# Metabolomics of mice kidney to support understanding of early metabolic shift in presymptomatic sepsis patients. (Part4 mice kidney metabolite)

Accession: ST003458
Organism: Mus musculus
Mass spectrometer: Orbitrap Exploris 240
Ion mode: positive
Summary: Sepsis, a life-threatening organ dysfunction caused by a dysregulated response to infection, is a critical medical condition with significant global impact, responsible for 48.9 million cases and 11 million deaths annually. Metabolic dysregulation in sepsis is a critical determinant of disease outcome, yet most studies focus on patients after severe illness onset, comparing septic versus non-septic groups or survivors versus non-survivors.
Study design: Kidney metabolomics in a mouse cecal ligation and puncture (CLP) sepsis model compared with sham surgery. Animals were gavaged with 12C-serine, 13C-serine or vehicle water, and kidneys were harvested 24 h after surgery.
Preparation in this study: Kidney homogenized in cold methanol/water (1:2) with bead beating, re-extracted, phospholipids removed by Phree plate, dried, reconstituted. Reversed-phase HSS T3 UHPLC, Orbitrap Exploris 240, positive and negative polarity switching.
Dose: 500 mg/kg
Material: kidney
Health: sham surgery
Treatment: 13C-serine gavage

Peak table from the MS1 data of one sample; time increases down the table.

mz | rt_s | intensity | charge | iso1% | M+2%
275.173 | 73 | 1.3e6 | - | - | -
117.959 | 73 | 1.1e6 | - | - | -
221.186 | 73 | 9.9e5 | - | - | -
237.181 | 73 | 9.6e5 | - | - | -
176.116 | 73 | 6.6e5 | - | - | -
119.118 | 73 | 4.8e5 | - | - | -
204.098 | 73 | 2.4e5 | - | - | -
247.058 | 73 | 2.2e5 | - | - | -
175.964 | 73 | 1.9e5 | - | - | -
116.071 | 73 | 1.2e6 | - | - | -
158.092 | 73 | 9.4e5 | - | - | -
210.134 | 73 | 4.3e5 | - | - | -
157.108 | 73 | 3.3e5 | - | - | -
284.135 | 73 | 2.4e5 | - | - | -
260.135 | 73 | 2.0e5 | - | - | -
247.985 | 74 | 8.0e5 | - | - | -
164.109 | 74 | 7.8e5 | - | - | -
180.087 | 74 | 7.7e5 | - | - | -
76.076 | 74 | 5.8e5 | - | - | -
153.092 | 74 | 4.4e5 | - | - | -
282.118 | 74 | 3.9e5 | - | - | -
109.076 | 74 | 3.7e5 | - | - | -
145.049 | 74 | 2.6e5 | - | - | -
229.975 | 74 | 2.0e5 | - | - | -
280.995 | 74 | 1.8e5 | - | - | -
239.150 | 74 | 1.7e5 | - | - | -
255.064 | 74 | 1.6e5 | - | - | -
134.118 | 75 | 7.4e5 | - | - | -
183.086 | 75 | 6.5e5 | - | - | -
232.140 | 75 | 4.1e5 | - | - | -
261.119 | 75 | 2.0e5 | - | - | -
163.060 | 75 | 1.6e5 | - | - | -
262.151 | 75 | 1.2e6 | - | - | -
205.068 | 75 | 9.5e5 | - | - | -
234.108 | 75 | 6.0e5 | - | - | -
160.964 | 75 | 4.4e5 | - | - | -
74.096 | 75 | 4.0e5 | - | - | -
389.132 | 75 | 2.0e5 | - | - | -
141.999 | 76 | 8.3e5 | - | - | -
90.091 | 76 | 3.9e5 | - | - | -
175.058 | 76 | 2.0e5 | - | - | -
240.054 | 76 | 2.2e5 | - | - | -
222.183 | 77 | 2.5e5 | - | - | -
313.310 | 77 | 1.8e5 | - | - | -
203.053 | 78 | 3.7e5 | - | - | -
203.081 | 78 | 3.3e5 | - | - | -
258.064 | 78 | 2.9e5 | - | - | -
119.959 | 78 | 1.7e5 | - | - | -
217.082 | 78 | 1.6e5 | - | - | -
119.084 | 79 | 2.8e5 | - | - | -
156.042 | 79 | 1.7e5 | - | - | -
190.107 | 79 | 1.1e6 | 1 | 13 | -
237.181 | 79 | 9.6e5 | - | - | -
244.079 | 79 | 7.5e5 | - | - | -
250.985 | 79 | 5.4e5 | - | - | -
323.095 | 79 | 4.6e5 | - | - | -
140.068 | 79 | 2.5e5 | - | - | -
254.069 | 79 | 1.6e5 | - | - | -
133.050 | 80 | 9.1e5 | - | - | -
166.053 | 80 | 9.0e5 | - | - | -
194.102 | 80 | 7.6e5 | - | - | -
315.168 | 80 | 6.8e5 | - | - | -
176.092 | 80 | 6.7e5 | - | - | -
241.129 | 80 | 5.1e5 | - | - | -
260.053 | 80 | 4.8e5 | - | - | -
132.066 | 80 | 4.3e5 | - | - | -
262.103 | 80 | 3.3e5 | - | - | -
259.086 | 80 | 2.9e5 | - | - | -
159.076 | 80 | 2.8e5 | - | - | -
115.039 | 80 | 2.8e5 | - | - | -
146.081 | 80 | 2.4e5 | - | - | -
73.028 | 80 | 2.4e5 | - | - | -
258.110 | 80 | 2.4e5 | - | - | -
76.039 | 80 | 2.4e5 | - | - | -
101.035 | 80 | 2.1e5 | - | - | -
158.081 | 80 | 1.9e5 | - | - | -
164.128 | 80 | 1.7e5 | - | - | -
147.076 | 81 | 1.5e6 | - | - | -
177.087 | 81 | 1.3e6 | - | - | -
150.076 | 81 | 1.2e6 | 1 | 6 | -
426.985 | 81 | 1.2e6 | - | - | -
204.087 | 81 | 1.2e6 | - | - | -
224.993 | 81 | 1.1e6 | - | - | -
286.961 | 81 | 8.3e5 | - | - | -
86.096 | 81 | 7.9e5 | - | - | -
139.015 | 81 | 6.1e5 | - | - | -
612.008 | 81 | 6.0e5 | - | - | -
186.076 | 81 | 4.9e5 | - | - | -
222.097 | 81 | 4.5e5 | - | - | -
199.086 | 81 | 3.9e5 | - | - | -
169.026 | 81 | 3.2e5 | - | - | -
201.087 | 81 | 2.8e5 | - | - | -
285.954 | 81 | 2.7e5 | - | - | -
220.071 | 81 | 2.6e5 | - | - | -
69.045 | 81 | 2.4e5 | - | - | -
666.933 | 81 | 2.0e5 | - | - | -
117.959 | 81 | 1.1e6 | - | - | -
258.966 | 81 | 2.7e5 | - | - | -
170.092 | 82 | 1.3e6 | - | - | -
290.100 | 82 | 9.6e5 | - | - | -
69.033 | 82 | 9.0e5 | - | - | -
276.167 | 82 | 7.8e5 | - | - | -
264.108 | 82 | 6.2e5 | - | - | -
204.098 | 82 | 2.2e5 | - | - | -
144.102 | 82 | 2.1e5 | - | - | -
222.133 | 82 | 1.6e5 | - | - | -
291.130 | 83 | 8.3e5 | - | - | -
111.148 | 83 | 6.1e5 | - | - | -
257.248 | 83 | 1.7e5 | - | - | -
69.137 | 84 | 1.0e6 | - | - | -
279.192 | 84 | 9.3e5 | - | - | -
172.166 | 84 | 7.8e5 | - | - | -
191.102 | 84 | 6.3e5 | - | - | -
288.248 | 84 | 5.8e5 | - | - | -
275.135 | 84 | 3.5e5 | - | - | -
120.065 | 84 | 2.6e5 | - | - | -
136.021 | 84 | 1.8e5 | - | - | -
85.028 | 84 | 1.7e6 | - | - | -
163.109 | 84 | 1.5e6 | - | - | -
203.086 | 84 | 8.8e5 | - | - | -
248.124 | 84 | 5.0e5 | - | - | -
73.969 | 84 | 3.7e5 | - | - | -
173.092 | 84 | 2.2e5 | - | - | -
163.110 | 85 | 1.5e6 | - | - | -
117.959 | 85 | 1.3e6 | - | - | -
188.176 | 85 | 3.0e5 | - | - | -
129.066 | 85 | 2.3e5 | - | - | -
247.042 | 86 | 6.3e5 | - | - | -
69.045 | 86 | 5.6e5 | - | - | -
89.964 | 86 | 5.0e5 | - | - | -
235.092 | 87 | 4.4e5 | - | - | -
304.162 | 87 | 7.8e5 | 1 | 11 | -
114.091 | 87 | 6.8e5 | 1 | 6 | -
132.102 | 87 | 3.2e5 | - | - | -
278.128 | 87 | 1.9e5 | - | - | -
233.149 | 87 | 1.7e5 | - | - | -
204.087 | 88 | 1.0e6 | - | - | -
161.092 | 88 | 8.2e5 | - | - | -
222.097 | 88 | 6.9e5 | - | - | -
186.076 | 88 | 5.9e5 | - | - | -
72.081 | 88 | 3.2e5 | - | - | -
221.113 | 88 | 3.2e5 | - | - | -
260.053 | 88 | 3.2e5 | - | - | -
205.082 | 88 | 2.2e5 | - | - | -
337.161 | 89 | 1.7e6 | 1 | 16 | -
215.995 | 89 | 9.9e5 | - | - | -
285.053 | 89 | 7.6e5 | - | - | -
138.052 | 89 | 6.2e5 | - | - | -
231.134 | 89 | 4.2e5 | - | - | -
162.076 | 89 | 2.8e5 | - | - | -
137.071 | 89 | 1.3e6 | - | - | -
244.079 | 90 | 9.7e5 | - | - | -
120.066 | 90 | 5.2e5 | - | - | -
168.087 | 91 | 1.6e6 | 1 | 6 | -
150.076 | 91 | 8.7e5 | - | - | -
133.049 | 91 | 3.9e5 | - | - | -
132.066 | 91 | 3.3e5 | - | - | -
250.985 | 91 | 2.6e5 | - | - | -
247.042 | 91 | 2.2e5 | - | - | -
115.039 | 91 | 1.6e5 | - | - | -
176.128 | 91 | 1.5e6 | - | - | -
294.118 | 91 | 2.5e5 | 1 | 16 | -
89.964 | 92 | 5.5e5 | - | - | -
147.076 | 93 | 7.9e5 | - | - | -
192.123 | 93 | 4.5e5 | - | - | -
289.047 | 93 | 3.7e5 | - | - | -
273.119 | 93 | 3.2e5 | - | - | -
73.969 | 93 | 3.2e5 | - | - | -
227.125 | 93 | 2.0e5 | - | - | -
289.151 | 93 | 1.9e5 | - | - | -
219.097 | 93 | 1.3e6 | - | - | -
133.074 | 93 | 1.2e6 | - | - | -
191.103 | 93 | 8.5e5 | - | - | -
259.140 | 93 | 7.4e5 | - | - | -
134.027 | 93 | 7.3e5 | - | - | -
204.123 | 93 | 7.0e5 | - | - | -
130.086 | 93 | 6.0e5 | - | - | -
162.956 | 93 | 4.6e5 | - | - | -
308.134 | 93 | 4.5e5 | - | - | -
347.229 | 93 | 4.3e5 | - | - | -
218.150 | 93 | 4.2e5 | - | - | -
296.134 | 93 | 4.2e5 | 1 | 9 | -
102.055 | 93 | 3.8e5 | - | - | -
190.119 | 93 | 3.2e5 | - | - | -
232.002 | 93 | 3.0e5 | - | - | -
88.021 | 93 | 2.7e5 | - | - | -
218.113 | 93 | 2.7e5 | - | - | -
186.112 | 93 | 2.4e5 | - | - | -
100.076 | 93 | 2.3e5 | - | - | -
163.940 | 93 | 2.3e5 | - | - | -
252.144 | 93 | 2.3e5 | - | - | -
232.118 | 93 | 2.2e5 | - | - | -
201.632 | 93 | 2.1e5 | - | - | -
305.146 | 93 | 2.1e5 | - | - | -
172.097 | 93 | 2.0e5 | - | - | -
116.107 | 93 | 2.0e5 | - | - | -
161.092 | 93 | 2.0e5 | - | - | -
188.128 | 93 | 2.0e5 | - | - | -
173.092 | 93 | 2.0e5 | - | - | -
141.066 | 93 | 2.0e5 | - | - | -
205.082 | 93 | 1.9e5 | - | - | -
203.102 | 93 | 1.8e5 | - | - | -
249.156 | 93 | 1.7e5 | - | - | -
227.114 | 93 | 1.7e5 | - | - | -
201.087 | 94 | 7.5e5 | - | - | -
148.060 | 94 | 3.6e5 | - | - | -
276.119 | 94 | 2.7e5 | - | - | -
172.992 | 94 | 1.7e5 | - | - | -
255.145 | 95 | 6.5e5 | 1 | 11 | -
244.129 | 95 | 3.4e5 | - | - | -
210.061 | 95 | 2.8e5 | - | - | -
102.091 | 96 | 1.3e6 | 1 | 6 | -
152.071 | 96 | 1.1e6 | 1 | 10 | -
225.123 | 96 | 1.0e6 | 1 | 9 | -
291.155 | 96 | 1.8e5 | - | - | -
361.165 | 97 | 2.8e5 | - | - | -
186.106 | 98 | 1.4e6 | 1 | 9 | -
277.103 | 98 | 4.3e5 | 1 | 12 | -
259.092 | 98 | 3.7e5 | - | - | -
247.140 | 98 | 3.5e5 | - | - | -
132.102 | 98 | 2.9e5 | - | - | -
521.106 | 98 | 2.1e5 | - | - | -
292.018 | 98 | 2.0e5 | - | - | -
260.124 | 98 | 1.8e5 | - | - | -
84.044 | 99 | 4.7e5 | - | - | -
116.107 | 99 | 2.6e5 | - | - | -
175.108 | 100 | 5.8e5 | 1 | 8 | -
217.118 | 100 | 4.8e5 | 1 | 11 | -
174.112 | 100 | 2.4e5 | - | - | -
148.133 | 100 | 2.1e5 | - | - | -
236.113 | 101 | 3.3e5 | 1 | 11 | -
217.068 | 101 | 2.1e5 | 1 | 9 | -
117.959 | 102 | 1.3e6 | - | - | -
89.964 | 102 | 6.1e5 | 1 | 3 | -
303.166 | 102 | 4.4e5 | - | - | -
74.096 | 103 | 9.9e5 | 1 | 11 | -
188.116 | 103 | 1.7e5 | - | - | -
189.123 | 104 | 6.3e5 | 1 | 9 | -
248.113 | 104 | 4.3e5 | 1 | 10 | -
141.066 | 104 | 4.1e5 | 1 | 8 | -
127.073 | 105 | 1.8e5 | - | - | -
89.964 | 106 | 5.2e5 | - | - | -
204.147 | 106 | 2.8e5 | - | - | -
302.067 | 106 | 1.9e5 | - | - | -
114.066 | 106 | 1.8e5 | - | - | -
69.045 | 106 | 5.2e5 | - | - | -
144.048 | 106 | 3.1e5 | - | - | -
341.138 | 106 | 1.8e5 | 1 | 17 | -
187.108 | 107 | 1.5e6 | 1 | 10 | -
176.139 | 107 | 1.2e6 | 1 | 9 | -
171.076 | 107 | 5.7e5 | 1 | 6 | -
117.066 | 107 | 5.0e5 | 1 | 7 | -
179.128 | 107 | 1.8e5 | 2 | 20 | -
232.129 | 108 | 8.0e5 | 1 | 10 | -
140.071 | 108 | 3.4e5 | - | - | -
173.092 | 108 | 2.6e5 | - | - | -
80.049 | 109 | 9.7e5 | - | - | -
399.145 | 109 | 8.2e5 | 1 | 21 | -
360.224 | 109 | 6.1e5 | 1 | 17 | -
278.117 | 109 | 4.2e5 | - | - | -
263.124 | 109 | 1.7e5 | - | - | -
229.118 | 109 | 1.5e6 | 1 | 9 | -
123.055 | 109 | 6.1e5 | 1 | 6 | -
324.059 | 109 | 3.1e5 | 1 | 27 | -
269.113 | 109 | 2.5e5 | - | - | -
218.011 | 110 | 8.0e5 | 1 | 7 | 8
255.098 | 110 | 7.6e5 | 1 | 14 | -
301.151 | 110 | 3.9e5 | 1 | 12 | -
235.119 | 110 | 3.6e5 | - | - | -
353.054 | 110 | 2.1e5 | - | - | -
460.083 | 110 | 2.0e5 | - | - | -
335.090 | 110 | 1.6e5 | - | - | -
289.085 | 111 | 6.2e5 | - | - | -
406.163 | 111 | 5.2e5 | - | - | -
405.156 | 111 | 4.8e5 | - | - | -
176.164 | 111 | 3.4e5 | - | - | -
693.233 | 111 | 2.6e5 | - | - | -
101.060 | 111 | 2.0e5 | - | - | -
80.049 | 111 | 1.6e6 | 1 | 6 | -
278.153 | 111 | 1.1e6 | 1 | 11 | -
123.055 | 111 | 6.0e5 | 1 | 6 | -
177.087 | 112 | 1.0e6 | - | - | -
144.048 | 113 | 1.4e6 | - | - | -
104.071 | 113 | 9.6e5 | - | - | -
181.120 | 113 | 2.8e5 | 2 | 20 | -
287.117 | 113 | 2.7e5 | - | - | -
267.127 | 113 | 1.6e5 | - | - | -
222.112 | 113 | 1.0e6 | 1 | 14 | 5
358.113 | 113 | 1.0e6 | 1 | 18 | -
256.275 | 113 | 7.2e5 | - | - | -
255.145 | 113 | 3.5e5 | - | - | -
173.165 | 113 | 2.5e5 | - | - | -
395.411 | 113 | 2.1e5 | - | - | -
289.187 | 113 | 1.7e5 | - | - | -
117.959 | 114 | 1.3e6 | - | - | -
89.964 | 114 | 5.2e5 | - | - | -
245.113 | 114 | 3.6e5 | - | - | -
140.143 | 114 | 3.4e5 | - | - | -
207.098 | 114 | 3.2e5 | - | - | -
167.091 | 114 | 2.9e5 | - | - | -
180.069 | 114 | 2.4e5 | 1 | 11 | -
267.137 | 114 | 1.8e5 | - | - | -
282.290 | 114 | 1.6e5 | - | - | -
134.081 | 115 | 1.4e6 | 1 | 5 | -
246.156 | 115 | 1.0e6 | - | - | -
74.060 | 115 | 3.6e5 | - | - | -
185.128 | 115 | 2.5e5 | 2 | 22 | -
369.250 | 115 | 2.1e5 | 1 | 24 | -
174.087 | 115 | 1.8e5 | - | - | -
118.123 | 115 | 4.8e5 | - | - | -
276.155 | 115 | 2.9e5 | - | - | -
273.156 | 115 | 2.0e5 | - | - | -
145.050 | 116 | 1.2e6 | 1 | 6 | -
184.058 | 116 | 3.0e5 | - | - | -
144.066 | 116 | 2.4e5 | - | - | -
262.001 | 116 | 2.1e5 | - | - | -
79.021 | 116 | 1.6e5 | - | - | -
289.187 | 117 | 4.7e5 | 1 | 11 | -
75.026 | 117 | 2.8e5 | - | - | -
287.135 | 117 | 1.9e5 | - | - | -
246.181 | 117 | 9.6e5 | 1 | 10 | -
173.092 | 117 | 5.8e5 | 1 | 8 | -
335.135 | 117 | 1.9e5 | - | - | -
212.113 | 118 | 8.0e5 | 1 | 9 | -
217.068 | 119 | 1.3e6 | 1 | 8 | -
276.167 | 119 | 7.1e5 | 1 | 13 | -
263.124 | 119 | 2.1e5 | - | - | -
180.087 | 119 | 1.8e5 | - | - | -
85.028 | 120 | 2.4e5 | - | - | -
163.060 | 120 | 2.2e5 | - | - | -
208.111 | 120 | 5.8e5 | - | - | -
272.172 | 120 | 4.3e5 | 1 | 12 | -
132.958 | 120 | 2.8e5 | - | - | -
264.873 | 120 | 2.0e5 | - | - | -
130.086 | 121 | 5.5e5 | 1 | 8 | -
206.099 | 121 | 1.7e5 | - | - | -
259.092 | 121 | 1.6e5 | - | - | -
360.142 | 122 | 2.0e5 | 1 | 12 | -
100.039 | 123 | 1.8e5 | - | - | -
229.227 | 123 | 1.6e5 | - | - | -
117.959 | 124 | 1.3e6 | - | - | -
89.964 | 124 | 6.0e5 | - | - | -
262.176 | 125 | 3.0e5 | 1 | 9 | -
102.055 | 125 | 2.7e5 | - | - | -
232.165 | 126 | 1.1e6 | 1 | 11 | -
189.073 | 126 | 3.1e5 | 1 | 7 | -
190.964 | 126 | 1.1e6 | 1 | 5 | 4
162.969 | 126 | 2.8e5 | - | - | -
144.958 | 126 | 2.5e5 | - | - | -
308.899 | 126 | 1.9e5 | - | - | -
203.103 | 126 | 1.9e5 | 1 | 12 | -
233.113 | 127 | 1.4e6 | 1 | 10 | -
73.969 | 128 | 3.1e5 | - | - | -
264.101 | 128 | 2.9e5 | - | - | -
74.096 | 128 | 2.2e5 | - | - | -
118.086 | 129 | 8.6e5 | - | - | -
146.117 | 129 | 1.8e5 | - | - | -
114.066 | 129 | 1.7e5 | - | - | -
161.130 | 130 | 3.4e5 | - | - | -
83.049 | 130 | 1.8e5 | - | - | -
230.113 | 130 | 4.4e5 | 1 | 13 | -
117.959 | 131 | 1.4e6 | - | - | -
189.123 | 131 | 8.3e5 | 1 | 9 | -
96.044 | 131 | 1.7e5 | - | - | -
72.081 | 133 | 1.9e5 | - | - | -
201.123 | 133 | 1.6e5 | - | - | -
141.959 | 134 | 2.4e5 | - | - | -
246.156 | 134 | 1.7e5 | 1 | 7 | -
256.082 | 136 | 7.8e5 | 1 | 14 | -
124.039 | 136 | 5.0e5 | 1 | 6 | -
89.964 | 137 | 6.4e5 | - | - | -
158.118 | 138 | 5.3e5 | 1 | 9 | -
186.112 | 138 | 2.7e5 | 1 | 9 | -
117.959 | 139 | 1.4e6 | - | - | -
353.029 | 141 | 5.1e5 | 1 | 11 | 17
249.983 | 141 | 3.8e5 | 1 | 7 | 10
102.055 | 141 | 3.2e5 | - | - | -
352.021 | 141 | 1.9e5 | - | - | -
278.153 | 141 | 2.1e5 | 1 | 16 | -
89.964 | 145 | 6.6e5 | - | - | -
73.969 | 147 | 3.2e5 | - | - | -
74.096 | 147 | 2.6e5 | - | - | -
250.128 | 147 | 2.6e5 | 1 | 17 | -
145.049 | 149 | 1.1e6 | 1 | 9 | -
85.028 | 149 | 9.1e5 | 1 | 4 | -
205.121 | 149 | 4.4e5 | - | - | -
260.197 | 149 | 7.0e5 | 1 | 9 | -
161.092 | 150 | 1.1e6 | 1 | 7 | -
113.034 | 150 | 4.8e5 | 1 | 8 | 5
90.055 | 150 | 2.1e5 | - | - | -
212.959 | 151 | 1.6e5 | - | - | -
104.107 | 151 | 2.8e5 | - | - | -
276.101 | 152 | 2.0e5 | 1 | 10 | -
89.964 | 154 | 6.3e5 | - | - | -
276.167 | 154 | 3.0e5 | 1 | 10 | -
117.959 | 156 | 1.4e6 | - | - | -
191.103 | 157 | 6.2e5 | 1 | 8 | -
200.103 | 157 | 4.4e5 | 1 | 8 | -
120.065 | 157 | 3.1e5 | 1 | 5 | -
173.092 | 157 | 1.8e5 | - | - | -
